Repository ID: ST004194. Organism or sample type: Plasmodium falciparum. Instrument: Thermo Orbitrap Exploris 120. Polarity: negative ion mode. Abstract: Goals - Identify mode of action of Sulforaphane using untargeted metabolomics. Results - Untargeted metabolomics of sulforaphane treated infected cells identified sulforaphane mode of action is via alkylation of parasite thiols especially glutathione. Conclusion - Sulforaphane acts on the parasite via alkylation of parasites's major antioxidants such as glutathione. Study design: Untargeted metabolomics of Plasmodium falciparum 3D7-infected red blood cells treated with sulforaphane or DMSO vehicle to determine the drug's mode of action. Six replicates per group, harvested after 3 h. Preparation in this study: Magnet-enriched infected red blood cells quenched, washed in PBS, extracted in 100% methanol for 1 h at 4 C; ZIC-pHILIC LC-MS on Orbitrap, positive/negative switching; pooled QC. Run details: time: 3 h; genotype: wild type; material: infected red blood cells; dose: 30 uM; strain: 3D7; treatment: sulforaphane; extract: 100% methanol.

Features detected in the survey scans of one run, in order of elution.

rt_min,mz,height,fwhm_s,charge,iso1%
0.04,210.863,1.6e5,9,-,-
0.20,114.936,3.1e5,5,-,-
0.26,210.863,8.7e4,7,-,-
0.27,165.041,2.0e5,8,-,-
0.30,114.936,2.9e5,5,-,-
0.35,106.944,1.7e5,13,-,-
0.39,165.041,2.4e5,43,-,-
0.42,114.936,2.8e5,7,-,-
0.72,114.936,2.7e5,22,-,-
0.93,114.936,2.4e5,7,-,-
1.25,94.981,5.3e5,16,-,-
1.45,114.936,2.5e5,13,-,-
1.54,94.981,5.9e5,20,-,-
1.57,165.041,2.3e5,38,-,-
1.59,114.936,2.4e5,7,-,-
1.66,116.929,3.7e5,85,-,-
1.68,94.981,6.1e5,4,-,-
1.68,198.954,9.4e4,84,-,-
1.72,114.936,2.3e5,7,-,-
1.80,165.041,2.3e5,10,-,-
1.88,114.936,2.3e5,6,-,-
1.94,114.936,2.0e5,5,-,-
2.01,114.936,2.3e5,5,-,-
2.06,116.929,3.3e5,18,-,-
2.09,276.932,6.6e4,42,-,-
2.12,114.936,2.3e5,4,-,-
2.14,194.906,9.9e4,9,-,-
2.17,114.936,2.1e5,4,-,-
2.21,76.970,7.9e4,74,-,-
2.24,85.949,5.5e5,4,-,-
2.24,83.058,4.8e5,4,-,-
2.24,663.426,1.8e5,8,1,41
2.24,677.443,1.7e5,7,-,-
2.24,691.457,8.6e4,8,-,-
2.24,772.569,7.7e4,18,-,-
2.26,125.900,1.1e5,23,-,-
2.26,389.270,1.0e5,25,-,-
2.26,342.135,6.9e4,11,-,-
2.27,309.170,6.9e4,13,-,-
2.29,819.519,4.0e5,10,-,-
2.29,279.180,2.6e5,22,-,-
2.29,771.565,1.8e5,7,-,-
2.29,781.504,1.6e5,11,-,-
2.29,763.541,1.3e5,15,-,-
2.29,825.552,1.2e5,25,-,-
2.29,399.188,8.4e4,12,-,-
2.30,86.061,4.3e5,5,-,-
2.30,800.552,2.7e5,14,-,-
2.30,88.392,2.6e5,11,-,-
2.30,85.613,1.5e5,11,-,-
2.30,817.504,1.3e5,10,-,-
2.30,666.060,1.2e5,11,1,60
2.30,735.509,1.2e5,13,-,-
2.30,88.503,1.1e5,10,-,-
2.30,295.182,7.3e4,10,-,-
2.30,742.475,7.2e4,8,-,-
2.30,789.472,7.0e4,11,-,-
2.32,82.946,2.1e5,11,-,-
2.32,460.297,1.9e5,11,2,57
2.32,293.196,1.9e5,19,-,-
2.32,783.520,1.7e5,10,-,-
2.32,474.257,1.6e5,5,2,51
2.32,85.277,1.1e5,11,-,-
2.32,755.488,1.0e5,8,-,-
2.32,307.212,9.5e4,28,-,-
2.32,83.281,9.1e4,12,-,-
2.32,86.172,8.5e4,10,-,-
2.32,871.444,8.1e4,10,-,-
2.32,463.265,7.7e4,8,-,-
2.32,774.584,7.7e4,5,-,-
2.32,86.285,6.9e4,22,-,-
2.33,85.725,7.0e5,10,-,-
2.33,473.283,6.9e5,12,1,25
2.33,823.550,6.8e5,12,1,48
2.33,514.334,6.0e5,14,-,-
2.33,82.834,5.7e5,11,-,-
2.33,83.170,5.3e5,12,-,-
2.33,85.501,3.9e5,11,-,-
2.33,791.488,3.8e5,10,1,71
2.33,489.278,3.8e5,13,1,40
2.33,85.837,3.4e5,11,-,-
2.33,831.503,2.5e5,11,-,-
2.33,820.522,2.2e5,11,-,-
2.33,917.642,1.9e5,12,1,69
2.33,765.472,1.9e5,10,1,57
2.33,873.459,1.6e5,8,-,-
2.33,847.445,1.6e5,9,-,-
2.33,459.289,1.6e5,8,2,52
2.33,731.488,1.6e5,12,1,48
2.33,82.611,1.2e5,12,-,-
2.33,88.616,1.0e5,10,-,-
2.33,481.332,9.8e4,17,-,-
2.33,845.427,9.4e4,5,-,-
2.33,493.336,9.2e4,9,-,-
2.33,456.284,6.8e4,10,-,-
2.35,909.550,3.3e5,13,1,55
2.35,881.520,2.5e5,11,1,59
2.35,741.472,2.1e5,10,-,-
2.35,86.173,1.8e5,26,-,-
2.35,780.483,1.8e5,13,1,57
2.35,403.753,1.7e5,10,-,-
2.35,717.470,1.3e5,8,1,45
2.35,727.529,1.2e5,11,-,-
2.35,471.275,1.1e5,7,-,-
2.35,367.224,1.1e5,38,-,-
2.35,778.559,1.0e5,25,-,-
2.35,479.320,9.7e4,7,-,-
2.35,596.472,9.2e4,12,-,-
2.35,92.726,8.9e4,10,-,-
2.35,854.498,8.5e4,12,-,-
2.35,89.836,8.2e4,8,-,-
2.35,88.168,7.9e4,8,-,-
2.35,328.155,7.5e4,17,-,-
2.36,911.566,6.6e5,21,1,50
2.36,699.498,4.9e5,58,-,-
2.36,806.498,4.7e5,14,-,-
2.36,757.503,3.7e5,12,-,-
2.36,392.761,3.4e5,18,-,-
2.36,723.498,2.8e5,25,-,-
2.36,855.503,2.5e5,10,1,45
2.36,747.473,1.7e5,12,-,-
2.36,379.753,1.4e5,11,-,-
2.36,681.527,1.1e5,30,1,54
2.36,417.263,9.6e4,18,-,-
2.36,801.554,9.1e4,15,-,-
2.36,641.574,8.7e4,10,-,-
2.36,428.208,8.6e4,8,-,-
2.36,830.498,7.7e4,12,-,-
2.36,87.169,7.3e4,9,-,-
2.38,857.519,6.9e5,13,1,49
2.38,758.498,4.6e5,16,1,28
2.38,95.729,1.4e5,21,-,-
2.38,756.483,1.3e5,15,-,-
2.38,750.592,7.7e4,12,-,-
2.38,907.535,7.0e4,10,-,-
2.39,777.557,5.2e5,26,-,-
2.39,832.513,3.8e5,12,-,-
2.39,404.761,3.7e5,13,-,-
2.39,90.060,2.6e5,15,-,-
2.39,87.393,2.2e5,15,-,-
2.39,319.231,1.8e5,23,-,-
2.39,455.280,1.8e5,15,-,-
2.39,850.553,1.7e5,17,-,-
2.39,92.838,1.6e5,13,-,-
2.39,421.227,1.3e5,30,-,-
2.39,847.535,1.3e5,15,1,69
2.39,90.171,1.2e5,11,-,-
2.39,395.244,1.1e5,11,-,-
2.39,725.513,1.1e5,18,-,-
2.39,445.296,8.3e4,11,-,-
2.39,404.254,7.7e4,21,-,-
2.41,838.562,6.7e5,30,1,56
2.41,807.502,3.7e5,12,-,-
2.41,701.514,3.5e5,25,-,-
2.41,165.041,2.9e5,131,-,-
2.41,695.466,2.9e5,16,1,45
2.41,655.422,2.8e5,9,1,51
2.41,697.482,2.5e5,26,1,45
2.41,95.953,1.5e5,28,-,-
2.41,724.501,1.4e5,15,-,-
2.41,391.753,1.1e5,13,2,70
2.41,427.285,1.0e5,19,-,-
2.41,719.467,1.0e5,10,-,-
2.41,551.316,9.8e4,18,-,-
2.41,87.505,8.3e4,16,-,-
2.41,92.950,6.6e4,8,-,-
2.42,697.291,5.0e5,12,1,37
2.42,671.466,4.0e5,21,1,43
2.42,813.550,3.9e5,25,-,-
2.42,674.485,3.6e5,37,-,-
2.42,353.200,1.9e5,14,-,-
2.42,721.481,1.7e5,10,1,55
2.42,416.761,1.5e5,13,-,-
2.42,393.262,1.5e5,17,-,-
2.42,417.769,1.2e5,15,-,-
2.42,1003.689,1.1e5,12,-,-
2.42,327.181,1.1e5,37,-,-
2.42,450.257,1.1e5,5,-,-
2.42,981.717,9.6e4,23,-,-
2.42,85.029,9.4e4,5,-,-
2.42,669.451,8.4e4,10,-,-
2.44,791.537,4.9e5,16,-,-
2.44,849.551,3.2e5,30,-,-
2.44,393.769,2.7e5,23,2,71
2.44,405.263,2.0e5,15,-,-
2.44,87.617,1.6e5,33,-,-
2.44,313.078,1.5e5,16,-,-
2.44,457.296,1.4e5,15,-,-
2.44,1013.773,9.9e4,25,-,-
2.44,337.206,7.2e4,12,-,-
2.46,403.249,1.8e5,19,-,-
2.46,283.256,1.2e5,6,-,-
2.46,889.573,8.0e4,7,-,-
2.46,1035.763,7.4e4,6,-,-
2.47,777.521,7.1e5,14,1,47
2.47,749.588,1.1e5,28,-,-
2.47,418.270,8.3e4,13,-,-
2.47,750.492,7.8e4,10,-,-
2.47,1017.705,7.6e4,11,-,-
2.49,737.496,5.7e5,45,-,-
